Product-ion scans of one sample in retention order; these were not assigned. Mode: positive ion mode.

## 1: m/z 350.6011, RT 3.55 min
98.977 (18)  99.081 (13)  177.007 (20)  203.024 (27)  207.064 (13)  236.053 (14)  263.055 (24)  272.062 (18)  272.204 (14)  281.068 (37)  281.909 (14)  307.105 (15)  315.083 (100)  319.092 (13)  321.030 (15)  325.101 (39)  342.160 (13)  349.096 (16)

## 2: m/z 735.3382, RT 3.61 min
209.089 (10)  337.110 (10)  376.667 (10)  377.659 (100)  378.158 (40)  378.662 (16)  454.266 (12)  503.215 (9)  692.347 (20)  702.321 (10)  708.336 (24)  710.348 (23)  711.344 (9)  716.359 (31)  717.373 (9)  718.371 (9)  720.333 (58)  735.342 (98)

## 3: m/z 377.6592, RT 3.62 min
177.067 (2)  183.058 (3)  225.091 (3)  258.100 (2)  262.108 (2)  290.148 (2)  314.322 (2)  335.939 (2)  340.660 (3)  348.145 (3)  354.656 (8)  355.667 (2)  362.651 (10)  363.153 (4)  365.967 (2)  368.660 (12)  369.155 (6)  377.661 (100)

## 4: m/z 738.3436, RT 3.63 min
145.050 (4)  325.110 (6)  353.114 (4)  377.659 (18)  378.157 (5)  605.303 (3)  664.273 (4)  680.330 (4)  708.342 (5)  709.342 (4)  711.349 (3)  720.326 (5)  734.850 (3)  735.274 (6)  735.340 (7)  735.750 (4)  736.364 (23)  738.341 (100)

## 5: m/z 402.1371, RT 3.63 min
105.034 (34)  127.039 (17)  158.996 (18)  163.053 (16)  203.026 (17)  205.059 (16)  217.064 (20)  243.023 (13)  252.972 (14)  267.058 (16)  269.090 (100)  278.344 (12)  298.089 (46)  307.090 (18)  321.098 (16)  335.149 (15)  350.108 (25)  359.112 (13)

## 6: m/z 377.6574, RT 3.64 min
105.034 (15)  174.050 (16)  183.064 (16)  201.058 (15)  230.061 (14)  233.816 (15)  282.100 (14)  295.141 (19)  308.905 (18)  314.088 (15)  327.150 (16)  332.223 (15)  345.050 (18)  358.888 (21)  359.032 (21)  362.655 (19)  369.159 (16)  377.661 (100)

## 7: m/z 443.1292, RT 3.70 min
150.067 (36)  151.078 (35)  226.013 (34)  292.065 (26)  295.073 (38)  297.071 (27)  304.075 (62)  323.055 (29)  338.093 (61)  353.103 (50)  361.112 (53)  362.103 (100)  367.101 (63)  371.112 (38)  383.117 (28)  391.102 (56)  434.131 (79)  443.127 (74)

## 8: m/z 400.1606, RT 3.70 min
78.048 (5)  119.051 (4)  134.040 (7)  134.061 (100)  151.078 (9)  152.071 (6)  203.048 (4)  257.077 (4)  283.100 (4)  296.112 (29)  297.117 (5)  299.040 (5)  328.956 (4)  340.975 (5)  351.979 (5)  375.154 (5)  379.153 (4)  400.164 (29)

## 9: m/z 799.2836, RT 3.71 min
137.058 (60)  151.077 (30)  167.073 (93)  193.090 (24)  201.057 (70)  202.060 (24)  213.059 (46)  337.112 (38)  351.124 (38)  353.102 (78)  355.115 (45)  367.114 (47)  369.134 (100)  385.127 (23)  409.122 (24)  533.184 (81)  534.192 (27)  695.233 (45)

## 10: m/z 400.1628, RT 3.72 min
89.025 (5)  98.976 (6)  134.061 (100)  135.061 (5)  167.070 (7)  178.067 (5)  182.976 (5)  222.031 (5)  223.015 (5)  289.124 (6)  296.113 (22)  308.097 (7)  318.133 (8)  338.104 (5)  339.190 (7)  361.678 (7)  369.151 (5)  400.160 (19)

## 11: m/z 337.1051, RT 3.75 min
191.033 (4)  193.133 (4)  207.064 (7)  212.027 (4)  221.103 (6)  270.922 (4)  279.089 (4)  283.127 (6)  291.026 (5)  294.916 (9)  296.136 (5)  296.913 (5)  312.927 (15)  317.113 (7)  317.313 (7)  326.123 (12)  327.193 (4)  337.109 (100)

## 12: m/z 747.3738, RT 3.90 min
313.132 (3)  368.674 (10)  374.669 (9)  383.677 (100)  384.180 (35)  384.683 (14)  385.185 (4)  496.218 (4)  609.300 (8)  704.371 (3)  705.371 (3)  720.368 (6)  722.384 (15)  723.390 (6)  728.405 (4)  732.367 (17)  733.375 (4)  747.372 (60)

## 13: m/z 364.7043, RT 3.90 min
86.096 (100)  119.050 (9)  136.075 (27)  140.986 (10)  157.096 (9)  167.081 (13)  213.090 (8)  217.074 (9)  224.107 (20)  242.124 (10)  264.135 (12)  272.138 (10)  277.155 (14)  316.146 (9)  327.181 (18)  330.073 (13)  331.668 (9)  339.161 (14)

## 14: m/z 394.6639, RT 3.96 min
145.100 (10)  209.130 (8)  211.093 (11)  224.113 (8)  233.107 (9)  237.076 (10)  242.109 (9)  243.104 (10)  244.105 (15)  251.112 (17)  258.119 (18)  270.143 (33)  279.146 (100)  288.150 (14)  296.104 (8)  303.111 (9)  369.150 (22)  392.167 (8)

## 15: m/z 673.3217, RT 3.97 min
157.101 (26)  167.072 (23)  171.120 (19)  183.121 (39)  187.115 (19)  193.124 (23)  196.128 (19)  207.061 (28)  223.148 (24)  253.193 (20)  325.218 (100)  326.219 (20)  376.153 (17)  405.245 (23)  429.230 (25)  465.298 (62)  533.237 (93)  534.252 (37)

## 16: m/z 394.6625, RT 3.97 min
87.009 (13)  105.015 (24)  150.141 (12)  195.124 (12)  201.091 (11)  246.873 (12)  249.051 (17)  251.105 (11)  255.136 (13)  258.117 (25)  261.289 (13)  265.071 (13)  270.137 (15)  279.144 (100)  280.122 (13)  288.145 (11)  301.117 (20)  347.996 (13)

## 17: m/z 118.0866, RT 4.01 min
94.009 (11)  118.087 (100)

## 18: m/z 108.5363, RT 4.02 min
87.004 (20)  95.014 (12)  97.513 (10)  98.511 (100)

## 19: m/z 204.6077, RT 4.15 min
89.985 (10)  116.998 (9)  143.074 (10)  149.058 (11)  156.074 (9)  158.060 (17)  167.063 (20)  171.032 (19)  175.086 (11)  176.007 (10)  179.108 (12)  184.094 (36)  189.115 (15)  192.036 (18)  193.102 (100)  193.789 (11)  202.106 (68)  203.107 (10)

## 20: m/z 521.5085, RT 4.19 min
255.067 (17)  265.084 (23)  291.044 (19)  309.999 (15)  325.088 (16)  355.258 (16)  389.374 (19)  399.228 (15)  459.264 (18)  469.485 (17)  474.733 (56)  475.230 (50)  475.300 (16)  476.232 (17)  498.495 (32)  507.496 (100)  507.995 (23)  519.007 (16)

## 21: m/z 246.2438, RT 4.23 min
106.089 (5)  107.092 (4)  131.004 (3)  131.048 (9)  157.102 (3)  173.208 (7)  175.053 (5)  186.006 (4)  189.054 (13)  201.851 (4)  219.075 (11)  221.045 (8)  228.232 (13)  229.064 (4)  229.086 (6)  231.090 (10)  235.054 (4)  246.241 (100)

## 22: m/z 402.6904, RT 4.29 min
130.065 (10)  135.118 (2)  166.101 (2)  170.057 (2)  241.087 (2)  276.084 (2)  293.140 (2)  295.026 (2)  319.655 (2)  338.658 (4)  349.143 (2)  353.157 (2)  362.160 (2)  368.045 (2)  374.713 (2)  382.066 (2)  388.693 (5)  402.691 (100)

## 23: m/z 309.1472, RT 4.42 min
140.137 (7)  172.109 (8)  213.110 (7)  221.260 (6)  238.914 (9)  248.115 (31)  251.073 (10)  257.072 (6)  257.122 (54)  257.308 (6)  261.979 (8)  266.129 (100)  267.125 (11)  269.114 (10)  275.059 (7)  292.910 (7)  307.152 (12)  309.147 (48)

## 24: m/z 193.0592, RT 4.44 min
91.059 (46)  95.085 (62)  105.067 (31)  135.042 (36)  139.067 (32)  152.027 (42)  152.996 (27)  161.042 (100)  168.056 (41)  170.042 (54)  170.960 (82)  177.126 (37)  179.049 (41)  179.091 (29)  182.052 (45)  184.053 (37)  186.118 (33)  191.009 (51)

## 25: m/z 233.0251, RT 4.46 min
79.053 (1)  132.959 (2)  159.976 (2)  167.076 (1)  181.067 (1)  184.090 (1)  185.102 (2)  194.103 (5)  202.949 (1)  203.023 (1)  203.113 (2)  205.110 (1)  221.788 (1)  222.085 (1)  223.123 (1)  229.099 (1)  229.998 (2)  233.025 (100)

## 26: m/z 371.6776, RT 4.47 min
160.031 (6)  184.036 (5)  206.093 (9)  220.094 (10)  254.076 (5)  269.107 (7)  327.156 (8)  327.652 (7)  328.154 (12)  336.670 (6)  340.663 (6)  341.158 (9)  349.666 (40)  350.164 (5)  350.909 (6)  360.082 (7)  368.883 (6)  371.679 (100)

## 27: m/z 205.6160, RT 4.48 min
80.066 (7)  85.063 (6)  135.058 (6)  153.075 (7)  162.006 (11)  166.102 (6)  171.106 (17)  172.110 (7)  173.060 (8)  175.042 (6)  175.098 (7)  177.100 (8)  178.094 (8)  181.123 (7)  185.105 (44)  188.952 (7)  194.108 (76)  203.113 (100)

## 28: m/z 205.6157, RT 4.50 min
84.960 (11)  105.034 (14)  141.055 (12)  148.065 (16)  153.081 (11)  155.064 (12)  162.003 (12)  167.173 (13)  172.117 (12)  176.093 (14)  184.966 (19)  185.095 (22)  189.037 (15)  189.120 (16)  193.071 (17)  194.108 (100)  197.965 (12)  203.110 (67)

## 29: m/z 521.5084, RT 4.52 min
229.919 (12)  264.933 (9)  266.928 (8)  309.266 (8)  341.874 (10)  342.921 (15)  384.120 (9)  432.412 (9)  453.960 (10)  498.496 (56)  498.999 (9)  505.531 (9)  507.399 (9)  507.494 (100)  508.006 (17)  516.412 (9)  517.025 (10)  519.019 (15)

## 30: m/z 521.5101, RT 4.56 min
247.929 (18)  294.926 (15)  330.966 (15)  340.917 (16)  359.901 (15)  401.849 (16)  404.497 (15)  407.861 (16)  437.662 (15)  447.825 (16)  498.486 (62)  499.000 (15)  507.498 (100)  508.005 (38)  509.987 (18)  510.021 (33)  515.800 (20)  519.007 (18)

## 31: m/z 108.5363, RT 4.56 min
86.008 (20)  87.006 (100)  96.007 (16)  96.105 (31)  105.017 (28)

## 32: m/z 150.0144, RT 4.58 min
80.993 (5)  88.008 (9)  132.005 (14)  132.047 (12)  132.957 (11)  133.927 (6)  137.998 (14)  146.008 (14)  150.014 (100)

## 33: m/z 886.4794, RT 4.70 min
409.703 (5)  410.197 (6)  443.380 (2)  504.274 (2)  517.312 (2)  548.127 (2)  614.640 (2)  670.383 (2)  674.738 (2)  802.416 (2)  818.380 (2)  819.398 (2)  858.488 (7)  859.483 (3)  865.511 (4)  866.504 (3)  867.518 (2)  886.482 (100)

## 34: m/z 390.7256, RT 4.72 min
86.095 (100)  87.098 (9)  130.063 (13)  143.082 (9)  143.124 (8)  159.092 (7)  205.070 (6)  227.154 (7)  243.146 (12)  256.147 (33)  257.149 (6)  284.137 (8)  285.131 (6)  303.936 (6)  320.186 (7)  320.910 (6)  349.148 (16)  355.155 (6)

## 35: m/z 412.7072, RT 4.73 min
130.065 (10)  131.070 (3)  170.061 (2)  345.670 (2)  360.680 (3)  396.203 (2)  402.707 (3)  409.699 (4)  410.200 (100)  410.703 (34)  411.199 (7)  412.709 (8)

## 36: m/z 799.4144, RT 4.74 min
200.106 (9)  256.148 (23)  284.139 (25)  355.177 (8)  397.225 (10)  409.699 (89)  410.198 (45)  410.697 (7)  411.212 (7)  596.319 (6)  703.381 (10)  774.430 (46)  775.433 (13)  776.430 (7)  780.444 (100)  781.445 (40)  782.458 (8)  799.414 (30)

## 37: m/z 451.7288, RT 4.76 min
130.069 (3)  235.135 (2)  237.118 (3)  261.103 (2)  284.122 (2)  315.670 (5)  329.161 (2)  350.654 (2)  364.198 (2)  388.897 (3)  393.744 (2)  402.700 (5)  406.907 (2)  412.856 (2)  430.399 (2)  437.734 (6)  438.259 (2)  451.727 (100)

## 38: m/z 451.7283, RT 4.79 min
187.029 (3)  212.965 (4)  219.114 (4)  228.020 (3)  254.924 (4)  305.124 (3)  334.914 (4)  337.002 (4)  346.145 (3)  352.678 (4)  371.691 (4)  388.900 (4)  414.280 (5)  432.744 (4)  437.722 (4)  444.383 (4)  447.356 (4)  451.729 (100)

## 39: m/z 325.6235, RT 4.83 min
131.974 (25)  152.069 (24)  158.971 (29)  159.044 (26)  168.059 (20)  193.062 (21)  226.064 (25)  229.086 (23)  239.074 (100)  263.007 (26)  265.111 (27)  271.094 (59)  279.023 (21)  297.050 (21)  297.114 (25)  302.094 (26)  306.090 (30)  321.152 (26)

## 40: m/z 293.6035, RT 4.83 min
169.198 (20)  183.064 (20)  184.960 (24)  195.116 (20)  199.064 (20)  202.077 (21)  205.105 (20)  214.802 (24)  215.024 (20)  216.065 (23)  217.125 (20)  251.070 (67)  252.150 (25)  269.091 (33)  271.826 (22)  273.088 (20)  282.092 (100)  282.294 (20)

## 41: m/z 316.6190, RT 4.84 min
97.992 (5)  139.017 (5)  149.061 (26)  157.106 (5)  191.073 (6)  215.081 (6)  220.076 (7)  235.070 (6)  251.090 (6)  260.100 (9)  268.101 (6)  273.094 (9)  279.136 (5)  282.095 (100)  283.100 (5)  291.103 (17)  294.103 (39)  296.113 (9)

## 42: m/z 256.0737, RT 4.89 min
159.079 (18)  160.055 (18)  191.960 (23)  195.141 (25)  199.082 (27)  201.050 (39)  204.036 (50)  212.030 (53)  214.030 (27)  216.913 (20)  221.041 (20)  227.063 (51)  229.048 (100)  234.944 (52)  242.021 (21)  244.064 (20)  251.102 (19)  252.951 (35)

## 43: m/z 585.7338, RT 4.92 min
282.909 (9)  340.121 (17)  351.164 (10)  356.142 (9)  359.898 (8)  360.126 (9)  367.842 (9)  399.866 (9)  401.671 (10)  429.430 (9)  447.165 (8)  447.885 (8)  467.922 (10)  490.999 (9)  537.585 (10)  543.712 (10)  560.915 (9)  585.734 (100)

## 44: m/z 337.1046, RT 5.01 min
79.061 (12)  97.066 (11)  170.191 (11)  176.026 (9)  260.907 (8)  273.097 (10)  276.961 (9)  294.228 (10)  294.912 (16)  296.164 (10)  308.904 (10)  312.894 (13)  314.924 (12)  319.299 (10)  327.900 (9)  335.187 (8)  335.306 (11)  337.100 (100)

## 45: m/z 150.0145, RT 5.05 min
104.008 (14)  106.951 (12)  132.005 (11)  145.007 (11)  150.015 (100)

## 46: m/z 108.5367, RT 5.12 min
87.002 (25)  95.513 (8)  96.009 (5)  97.991 (7)  98.513 (100)  99.532 (9)

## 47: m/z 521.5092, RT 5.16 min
202.987 (17)  223.939 (16)  243.160 (12)  368.805 (14)  386.478 (14)  401.168 (15)  414.861 (16)  415.844 (15)  432.814 (15)  442.488 (12)  463.052 (13)  474.938 (13)  488.108 (13)  498.493 (100)  501.834 (13)  507.498 (44)  516.510 (18)  519.007 (18)

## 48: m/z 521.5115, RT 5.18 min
177.055 (14)  291.987 (10)  322.320 (10)  325.040 (10)  371.076 (11)  392.358 (12)  395.488 (19)  437.915 (13)  440.302 (11)  463.398 (15)  468.978 (12)  498.499 (45)  500.494 (13)  507.499 (100)  509.995 (24)  510.512 (12)  516.500 (11)  519.014 (14)

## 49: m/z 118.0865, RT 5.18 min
98.918 (6)  105.027 (12)  108.039 (11)  118.088 (100)

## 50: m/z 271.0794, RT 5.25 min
182.995 (16)  188.018 (13)  199.019 (12)  213.027 (13)  219.037 (16)  226.030 (13)  233.040 (100)  236.020 (14)  240.180 (12)  241.054 (32)  242.047 (18)  248.071 (16)  251.034 (19)  252.062 (12)  254.050 (15)  256.269 (18)  260.082 (17)  263.085 (13)

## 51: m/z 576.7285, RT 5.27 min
111.041 (6)  130.064 (11)  131.069 (6)  187.098 (8)  245.141 (6)  261.099 (6)  345.245 (5)  349.101 (5)  349.141 (9)  350.158 (8)  484.182 (9)  496.166 (6)  505.225 (6)  537.208 (41)  538.213 (8)  555.216 (6)  569.231 (6)  576.726 (100)

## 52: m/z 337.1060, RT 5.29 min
116.988 (12)  131.093 (8)  135.077 (13)  158.014 (11)  173.132 (10)  212.096 (8)  219.120 (9)  221.103 (11)  221.129 (11)  243.093 (13)  252.098 (11)  264.301 (10)  273.103 (12)  281.063 (8)  294.923 (8)  300.864 (10)  310.913 (10)  337.103 (100)

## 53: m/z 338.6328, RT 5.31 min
98.974 (42)  116.986 (38)  134.998 (21)  135.080 (18)  158.010 (25)  212.097 (26)  223.155 (19)  229.101 (23)  234.085 (17)  235.129 (16)  264.103 (18)  265.088 (19)  281.086 (15)  281.792 (15)  295.103 (16)  308.914 (17)  313.065 (22)  337.104 (100)

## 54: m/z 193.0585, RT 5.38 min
107.049 (8)  117.090 (9)  128.065 (10)  141.051 (8)  155.087 (10)  161.035 (11)  161.167 (10)  161.197 (11)  162.010 (8)  162.046 (12)  165.079 (9)  170.042 (100)  170.105 (11)  174.899 (13)  179.051 (13)  182.052 (18)  187.079 (8)  193.057 (37)

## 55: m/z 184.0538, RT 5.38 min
98.974 (8)  123.081 (8)  141.956 (21)  143.029 (11)  152.033 (27)  153.069 (11)  155.023 (11)  155.062 (9)  155.088 (9)  159.969 (30)  161.036 (29)  161.151 (14)  170.045 (100)  175.053 (20)  179.047 (62)  182.030 (9)  182.052 (50)  184.052 (34)

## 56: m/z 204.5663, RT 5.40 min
95.085 (13)  114.947 (13)  123.117 (12)  138.997 (10)  149.041 (13)  150.017 (9)  152.051 (11)  155.060 (17)  167.016 (10)  170.039 (10)  177.058 (15)  179.044 (29)  185.063 (24)  191.058 (26)  192.041 (100)  193.058 (31)  200.056 (13)  203.059 (10)

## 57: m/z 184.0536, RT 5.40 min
131.977 (9)  133.981 (11)  141.960 (27)  151.037 (11)  152.029 (15)  159.975 (11)  169.055 (13)  170.044 (82)  170.110 (8)  171.045 (9)  172.968 (10)  173.046 (8)  178.054 (8)  179.048 (100)  181.235 (8)  181.915 (9)  182.052 (26)  184.052 (12)

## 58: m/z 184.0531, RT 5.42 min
116.967 (18)  118.941 (14)  124.036 (14)  125.967 (20)  127.019 (19)  127.054 (13)  146.945 (15)  159.972 (54)  161.036 (32)  163.034 (15)  165.075 (24)  169.920 (14)  170.043 (70)  170.219 (19)  172.973 (67)  179.049 (100)  180.019 (15)  182.050 (27)

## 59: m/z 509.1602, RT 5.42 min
230.083 (9)  230.200 (11)  251.066 (39)  252.073 (10)  269.080 (10)  281.082 (100)  289.900 (10)  299.089 (45)  306.860 (13)  323.101 (9)  368.692 (15)  370.884 (17)  375.827 (9)  461.171 (12)  467.983 (10)  468.987 (11)  477.139 (10)  507.510 (14)

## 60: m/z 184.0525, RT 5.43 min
115.976 (7)  133.979 (8)  141.958 (7)  144.044 (9)  152.029 (39)  152.064 (7)  152.174 (8)  156.091 (9)  159.970 (23)  161.035 (72)  165.094 (8)  170.041 (100)  171.953 (11)  172.980 (12)  176.041 (8)  178.061 (10)  179.047 (42)  182.054 (13)

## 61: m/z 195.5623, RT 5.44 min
121.030 (4)  128.054 (8)  139.038 (4)  142.050 (6)  152.029 (16)  155.085 (4)  161.036 (49)  165.070 (5)  170.043 (100)  172.038 (6)  173.049 (7)  174.968 (5)  179.046 (24)  182.056 (23)  184.057 (17)  185.054 (5)  191.059 (8)  193.055 (40)

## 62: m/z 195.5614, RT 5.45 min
129.069 (8)  135.044 (6)  143.030 (6)  152.033 (20)  153.031 (5)  155.090 (7)  157.064 (6)  160.929 (4)  161.037 (68)  170.043 (100)  171.053 (6)  173.048 (15)  174.975 (9)  179.045 (74)  182.053 (23)  184.052 (17)  191.056 (8)  193.057 (76)

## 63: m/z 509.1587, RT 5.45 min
144.177 (3)  171.081 (4)  175.039 (5)  185.906 (3)  239.152 (3)  251.068 (34)  252.074 (6)  266.076 (4)  269.082 (8)  275.087 (7)  281.078 (100)  282.084 (20)  299.090 (49)  300.093 (7)  303.057 (5)  322.108 (6)  371.330 (3)  386.106 (4)

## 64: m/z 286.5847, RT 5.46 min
129.072 (5)  155.086 (5)  170.043 (6)  175.041 (8)  183.082 (6)  185.058 (5)  187.045 (7)  211.077 (9)  229.086 (18)  230.090 (5)  248.062 (6)  257.066 (28)  266.072 (85)  271.028 (5)  275.075 (100)  283.093 (5)  284.082 (7)  285.035 (7)

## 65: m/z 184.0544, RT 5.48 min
115.983 (7)  124.034 (6)  124.976 (10)  128.063 (22)  133.039 (6)  142.048 (7)  142.986 (12)  150.027 (7)  152.030 (31)  159.971 (32)  160.989 (12)  161.037 (96)  161.983 (8)  164.040 (7)  170.041 (100)  179.004 (7)  179.048 (62)  182.054 (9)

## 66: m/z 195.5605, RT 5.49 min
83.089 (6)  135.041 (7)  143.023 (10)  152.033 (24)  155.086 (6)  161.037 (69)  167.071 (6)  170.043 (100)  173.042 (7)  174.972 (6)  177.988 (5)  179.013 (6)  179.049 (45)  182.052 (24)  184.057 (24)  191.056 (9)  193.058 (63)  194.060 (7)

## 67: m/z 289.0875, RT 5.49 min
155.082 (9)  158.075 (8)  175.039 (19)  187.035 (10)  212.898 (8)  213.051 (8)  229.089 (76)  257.057 (9)  265.769 (10)  265.939 (7)  266.071 (70)  266.248 (8)  269.860 (10)  275.077 (100)  276.079 (7)  276.106 (8)  278.086 (10)  287.085 (8)

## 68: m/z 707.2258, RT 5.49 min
230.093 (6)  248.951 (5)  251.067 (100)  252.074 (9)  253.074 (8)  269.078 (36)  270.081 (7)  394.860 (4)  403.848 (6)  421.908 (5)  479.147 (38)  480.152 (10)  519.749 (4)  538.825 (6)  563.402 (4)  631.918 (5)  636.955 (4)  666.756 (4)

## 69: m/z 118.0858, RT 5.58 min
96.994 (14)  118.086 (100)

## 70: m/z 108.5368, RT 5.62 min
82.013 (31)  86.029 (30)  87.004 (100)  96.013 (31)  97.034 (34)  107.018 (31)

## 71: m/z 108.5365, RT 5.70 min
87.005 (34)  98.512 (100)

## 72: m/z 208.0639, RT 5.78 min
102.973 (13)  125.985 (39)  141.041 (13)  143.987 (13)  147.036 (18)  153.021 (32)  154.073 (15)  158.029 (16)  162.007 (22)  170.030 (29)  176.043 (24)  185.049 (97)  191.096 (18)  194.053 (100)  197.061 (20)  199.057 (30)  200.043 (33)  208.063 (72)

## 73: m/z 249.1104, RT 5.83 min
134.996 (3)  149.011 (3)  151.037 (5)  175.024 (4)  184.968 (4)  201.950 (3)  205.077 (3)  206.937 (6)  216.973 (4)  224.032 (3)  226.047 (3)  227.936 (6)  229.081 (4)  231.023 (3)  233.970 (3)  237.071 (4)  244.966 (4)  249.111 (100)

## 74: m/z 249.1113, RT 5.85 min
140.915 (7)  145.101 (6)  174.982 (6)  179.002 (6)  191.086 (12)  197.033 (7)  198.037 (5)  200.949 (10)  202.994 (7)  205.025 (11)  208.073 (8)  219.173 (6)  224.937 (6)  224.997 (5)  226.965 (5)  227.013 (6)  228.073 (8)  249.113 (100)

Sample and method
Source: Citrus sinensis
MS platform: maXis 4G
Preparation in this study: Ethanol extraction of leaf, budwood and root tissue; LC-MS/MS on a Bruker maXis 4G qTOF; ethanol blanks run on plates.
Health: Sick
Extract: ethanol
Disease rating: 5
Setting: orchard grove
Genotype: rootstock Swingle
Material: Budwood
Strain: Hamlin scion
Project: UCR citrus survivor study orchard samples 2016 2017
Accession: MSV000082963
